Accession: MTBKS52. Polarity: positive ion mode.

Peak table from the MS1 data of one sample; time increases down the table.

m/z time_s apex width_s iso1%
510.492 946 4.0e1 6 -
645.605 946 3.3e1 4 -
629.578 946 3.0e1 3 -
223.988 946 2.9e1 12 -
970.581 946 2.5e1 10 -
684.635 946 2.4e1 7 -
715.198 946 2.1e1 6 -
644.596 947 4.5e1 13 -
804.538 947 3.9e1 3 -
186.981 947 3.4e1 7 -
591.562 947 3.4e1 2 -
542.561 947 2.8e1 6 -
145.956 947 2.7e1 10 -
365.105 947 2.6e1 5 -
702.677 947 2.5e1 3 -
831.511 947 2.1e1 7 -
528.544 947 2.0e1 7 -
566.557 947 8.9e1 48 -
594.593 947 6.5e1 9 -
536.513 947 6.5e1 6 -
590.551 947 6.4e1 3 -
624.629 947 6.3e1 21 -
602.559 947 5.4e1 11 -
356.185 947 5.2e1 4 -
399.208 947 3.8e1 3 -
672.641 947 3.7e1 7 -
617.571 947 3.2e1 7 -
542.552 947 2.9e1 4 -
493.223 947 2.9e1 6 -
927.218 947 2.7e1 5 -
735.466 947 2.6e1 4 -
480.380 947 2.6e1 4 -
691.685 947 2.5e1 11 -
365.097 947 2.5e1 6 -
716.685 947 2.4e1 9 -
522.494 948 5.4e1 20 -
529.365 948 5.1e1 9 -
493.233 948 2.9e1 4 -
601.529 948 2.6e1 6 -
640.656 948 2.5e1 4 -
511.502 948 2.1e1 9 -
662.657 948 5.6e1 12 49
660.638 948 5.6e1 10 -
588.542 948 5.5e1 20 -
512.514 948 4.6e1 7 -
619.596 948 3.4e1 9 -
661.620 948 3.0e1 5 -
578.560 949 8.8e1 27 -
143.958 949 6.7e1 13 -
634.626 949 5.8e1 4 -
656.599 949 3.0e1 3 -
967.557 949 2.0e1 4 -
441.304 949 7.0e1 6 -
937.564 949 4.5e1 4 -
496.483 949 3.8e1 4 -
783.554 949 3.0e1 4 -
525.516 949 2.3e1 5 -
573.516 949 2.0e1 5 -
505.261 949 2.0e1 5 -
646.618 950 5.8e1 30 -
630.588 950 5.1e1 24 -
658.624 950 4.1e1 17 -
607.581 950 3.8e1 5 -
600.543 950 3.4e1 8 -
572.513 950 2.9e1 8 -
625.648 950 2.5e1 7 -
468.451 950 2.5e1 4 -
676.662 950 6.1e1 9 -
548.506 950 5.6e1 7 -
614.545 950 3.8e1 4 -
694.702 950 2.9e1 4 -
570.588 950 2.5e1 4 -
564.545 951 8.2e1 9 -
563.530 951 3.5e1 7 -
714.671 951 2.6e1 3 -
643.587 951 2.3e1 6 -
229.138 951 2.1e1 5 -
678.678 951 4.0e1 6 -
534.498 951 3.7e1 4 -
728.696 951 2.8e1 9 -
523.494 951 2.6e1 7 -
606.587 952 8.2e1 40 -
485.341 952 6.3e1 6 40
651.649 952 3.3e1 4 -
616.413 952 3.2e1 3 -
714.467 952 3.0e1 3 -
617.418 952 7.8e1 6 -
550.528 952 7.4e1 20 -
622.612 952 6.6e1 8 62
524.506 952 5.7e1 5 -
609.601 952 3.9e1 10 -
586.526 952 2.9e1 6 -
484.488 952 2.1e1 5 -
600.411 953 8.0e1 3 -
599.405 953 8.0e1 4 -
672.629 953 4.5e1 10 -
674.647 953 4.4e1 20 66
783.563 953 3.9e1 9 -
283.261 953 3.5e1 4 -
615.394 953 3.4e1 4 -
670.607 953 3.3e1 3 -
829.502 953 3.2e1 5 -
146.980 953 2.8e1 3 -
639.642 953 2.7e1 4 -
927.231 953 2.7e1 14 -
182.189 953 2.1e1 17 -
492.441 953 2.1e1 4 -
139.988 953 8.0e1 19 -
599.414 953 7.4e1 6 -
339.181 953 7.1e1 3 -
576.544 953 7.0e1 17 -
616.569 953 6.0e1 4 -
633.409 953 5.5e1 4 -
536.508 953 5.3e1 5 -
381.213 953 5.1e1 4 -
551.529 953 5.0e1 10 -
579.562 953 5.0e1 21 -
567.563 953 4.5e1 20 -
507.265 953 4.3e1 8 -
619.585 953 4.1e1 7 -
338.334 953 3.5e1 3 -
532.473 953 2.9e1 6 -
542.556 953 2.6e1 2 -
584.415 953 2.6e1 6 -
684.642 953 2.6e1 3 -
626.652 953 2.6e1 5 -
506.463 953 2.5e1 8 -
643.572 953 2.3e1 4 -
715.195 953 2.2e1 6 -
514.527 953 2.1e1 8 -
938.595 953 2.1e1 5 -
554.556 954 7.6e1 30 40
601.405 954 4.9e1 5 -
560.503 954 4.7e1 7 -
583.412 954 4.3e1 3 -
413.262 954 4.3e1 11 -
534.489 954 4.0e1 4 -
688.651 954 3.9e1 4 -
553.541 954 3.8e1 20 -
787.442 954 3.5e1 8 -
508.474 954 3.3e1 4 -
698.648 954 3.2e1 6 -
569.584 954 2.7e1 4 -
680.691 954 2.4e1 9 -
715.479 954 2.4e1 5 -
587.503 954 2.3e1 5 -
679.686 954 2.2e1 6 -
602.554 954 6.4e1 8 -
548.515 954 5.4e1 12 47
591.555 954 5.0e1 9 -
704.697 954 3.5e1 10 -
498.494 954 3.2e1 11 -
563.522 954 3.1e1 3 -
627.568 954 2.2e1 6 -
585.514 954 2.1e1 10 -
592.570 955 8.9e1 29 -
644.600 955 5.1e1 7 -
617.569 955 4.0e1 10 -
688.669 955 3.8e1 11 -
718.710 955 2.4e1 7 -
685.631 955 2.2e1 7 -
632.605 955 7.7e1 30 -
596.603 955 6.7e1 34 -
558.494 955 3.1e1 13 -
541.540 955 2.6e1 6 -
612.454 955 2.0e1 4 -
441.311 956 7.5e1 12 -
577.547 956 4.2e1 20 -
773.519 956 4.1e1 7 45
666.686 956 3.5e1 4 -
561.506 956 2.5e1 4 -
182.961 956 2.5e1 17 -
554.556 956 6.5e1 12 -
144.980 956 5.8e1 3 -
611.465 956 5.6e1 7 -
146.981 956 3.3e1 10 -
524.370 956 3.1e1 3 -
600.552 956 2.9e1 7 -
675.642 956 2.8e1 6 -
927.243 956 2.0e1 4 -
594.587 957 8.2e1 13 -
574.528 957 5.0e1 15 -
678.679 957 4.3e1 4 -
546.504 957 3.7e1 5 49
569.574 957 3.5e1 12 -
601.545 957 3.5e1 7 -
537.514 957 3.0e1 12 -
273.164 957 2.4e1 4 -
215.125 957 2.0e1 7 -
650.651 957 6.0e1 15 -
635.618 957 3.9e1 16 -
663.657 957 3.5e1 6 -
690.677 957 3.4e1 3 -
146.978 957 3.3e1 6 -
611.632 957 2.3e1 7 -
580.573 958 9.1e1 28 44
534.495 958 4.4e1 6 -
579.568 958 4.4e1 5 -
692.687 958 3.5e1 6 -
525.520 958 2.7e1 5 -
622.620 958 7.6e1 28 -
676.668 958 3.9e1 10 -
649.640 958 3.3e1 9 -
485.330 958 2.9e1 4 -
525.512 958 2.5e1 8 -
657.611 958 2.1e1 6 -
633.407 959 8.8e1 4 39
666.673 959 4.1e1 3 -
688.660 959 3.7e1 3 -
673.411 959 3.7e1 4 -
619.430 959 2.9e1 5 -
670.613 959 2.6e1 4 -
528.544 959 2.3e1 5 -
714.475 959 2.2e1 5 -
590.558 959 8.6e1 29 48
616.402 959 6.3e1 3 -
435.286 959 4.4e1 3 -
181.123 959 3.9e1 3 -
317.206 959 3.7e1 3 -
661.641 959 3.2e1 7 -
575.527 959 2.9e1 3 -
706.698 959 2.8e1 6 -
603.431 959 2.6e1 6 -
615.397 960 7.1e1 4 -
782.554 960 5.3e1 7 -
635.623 960 4.4e1 15 -
756.551 960 3.4e1 7 -
672.646 960 3.2e1 4 -
273.166 960 2.5e1 6 -
482.473 960 2.3e1 4 -
665.381 960 9.9e1 4 -
250.175 960 8.4e1 4 -
552.543 960 7.8e1 43 -
143.959 960 4.6e1 14 -
548.507 960 4.3e1 8 -
579.558 960 3.5e1 4 -
603.552 960 3.5e1 24 -
556.578 960 3.1e1 7 -
783.573 960 3.0e1 4 -
407.269 961 6.8e1 2 -
421.250 961 6.2e1 3 -
644.602 961 5.4e1 12 -
656.602 961 4.4e1 12 -
526.532 961 4.0e1 4 -
555.566 961 3.0e1 6 -
338.340 961 2.6e1 8 -
310.729 961 6.4e1 3 -
439.260 961 5.4e1 3 -
614.556 961 3.7e1 6 -
313.317 961 3.6e1 3 -
621.443 961 2.9e1 4 -
525.512 961 2.5e1 8 -
332.289 962 7.0e1 4 -
275.271 962 5.9e1 3 -
641.592 962 3.9e1 3 -
584.597 962 3.3e1 4 -
901.541 962 9.6e1 4 44
593.573 962 5.2e1 23 -
546.495 962 3.5e1 22 -
666.688 962 3.5e1 4 58
791.521 962 2.8e1 8 -
561.517 962 2.1e1 6 -
600.543 963 3.9e1 7 -
719.711 963 2.2e1 5 -
647.622 964 3.7e1 34 -
572.509 964 3.4e1 11 -
537.501 964 3.3e1 4 -
758.572 964 2.1e1 8 -
482.467 964 2.1e1 5 -
692.678 964 5.1e1 5 -
591.565 964 3.9e1 5 -
508.483 964 3.4e1 5 -
520.481 964 3.3e1 7 -
686.653 964 3.0e1 14 -
675.646 964 3.0e1 4 -
746.719 964 2.3e1 4 -
699.650 964 2.2e1 12 -
650.651 965 6.2e1 11 -
538.524 965 5.9e1 3 -
804.531 965 5.8e1 5 52
672.625 965 4.2e1 9 69
560.516 965 4.1e1 18 -
650.413 965 3.4e1 4 -
587.516 965 2.9e1 4 -
243.884 965 2.5e1 4 -
629.592 965 2.4e1 5 -
608.601 965 8.4e1 22 51
550.529 965 7.3e1 19 -
579.561 965 5.3e1 13 -
678.684 965 4.1e1 5 -
690.677 965 4.0e1 6 -
563.523 965 2.8e1 4 -
523.494 965 2.6e1 3 -
186.981 965 2.3e1 9 -
652.659 966 4.7e1 3 -
441.303 966 4.6e1 10 -
633.609 966 3.9e1 8 -
702.680 966 3.3e1 8 -
542.548 966 2.7e1 6 -
582.588 966 6.6e1 8 -
616.572 966 5.7e1 36 65
660.638 966 4.8e1 4 -
577.541 966 4.8e1 8 -
510.502 966 4.6e1 4 -
642.587 966 4.5e1 15 -
658.616 966 4.3e1 21 -
688.659 966 4.2e1 10 -
111.517 966 3.6e1 12 -
665.673 966 3.2e1 14 -
643.577 966 2.7e1 13 -
598.526 966 2.5e1 4 -
657.603 966 2.1e1 3 -
649.628 967 4.5e1 13 -
583.408 967 4.4e1 4 -
597.607 967 2.8e1 13 -
544.495 967 2.3e1 4 -
681.715 967 2.1e1 4 -
636.637 967 7.0e1 15 -
617.416 967 6.9e1 4 35
601.414 967 6.7e1 9 -
676.658 967 4.9e1 13 -
534.488 967 4.4e1 6 -
512.516 967 4.0e1 9 -
427.295 967 2.4e1 5 -
778.524 967 2.4e1 3 -
616.404 967 2.3e1 8 -
732.726 967 2.1e1 8 -
578.555 968 7.9e1 4 -
646.622 968 5.8e1 16 -
633.600 968 4.8e1 3 -
656.605 968 4.2e1 7 -
512.508 968 3.6e1 8 -
553.551 968 3.5e1 11 -
383.261 968 3.2e1 5 -
140.992 968 2.9e1 7 -
547.489 968 2.2e1 6 -
592.578 968 8.9e1 7 -
526.525 968 5.1e1 22 50
589.544 968 3.5e1 30 -
633.403 968 2.9e1 7 -
102.128 968 2.2e1 9 -
576.537 969 6.4e1 8 -
574.532 969 4.5e1 10 -
674.646 969 4.5e1 5 -
606.392 969 4.2e1 5 -
642.596 969 3.9e1 5 -
709.438 969 3.9e1 6 39
520.472 969 3.5e1 9 -
539.528 969 3.3e1 25 -
639.659 969 2.5e1 3 -
937.591 969 2.3e1 4 -
592.571 969 8.9e1 4 -
610.608 969 5.4e1 4 -
621.604 969 4.5e1 24 -
615.400 969 3.4e1 7 -
637.643 969 3.4e1 3 -
598.609 969 3.1e1 3 -
601.534 969 2.7e1 9 -
606.591 970 8.8e1 21 -
564.543 970 8.0e1 31 -
576.542 970 7.4e1 45 -
144.981 970 6.9e1 10 -
804.540 970 4.6e1 6 -
609.610 970 4.6e1 7 -
311.315 970 3.8e1 4 -
498.498 970 3.3e1 10 -
561.508 970 2.7e1 9 -
484.487 970 2.5e1 9 -
746.705 970 2.3e1 5 -
599.404 970 9.8e1 4 -
580.580 970 7.9e1 7 -
358.307 970 4.7e1 3 -
586.527 970 3.8e1 8 -
684.622 970 3.2e1 5 -
381.240 970 2.3e1 5 -
735.479 970 2.3e1 5 -
182.189 970 2.0e1 8 -
600.413 971 7.9e1 9 -
250.176 971 5.0e1 4 -
591.556 971 4.8e1 3 -
301.283 971 4.7e1 3 -
671.626 971 3.9e1 5 -
756.543 971 3.7e1 13 -
273.166 971 3.5e1 8 -
651.641 971 3.1e1 7 -
584.872 971 2.9e1 5 -
714.680 971 2.6e1 8 -
618.588 971 7.8e1 23 -
565.538 971 4.9e1 12 -
544.478 971 2.7e1 4 -
572.507 971 2.6e1 5 -
621.436 971 2.6e1 9 -
614.554 972 3.6e1 6 -
413.262 972 3.6e1 5 -
563.529 972 2.9e1 5 -
679.677 972 2.8e1 7 -
129.986 972 2.3e1 12 -
315.187 972 2.2e1 4 -
562.355 972 7.8e1 4 -
632.600 972 6.9e1 20 -
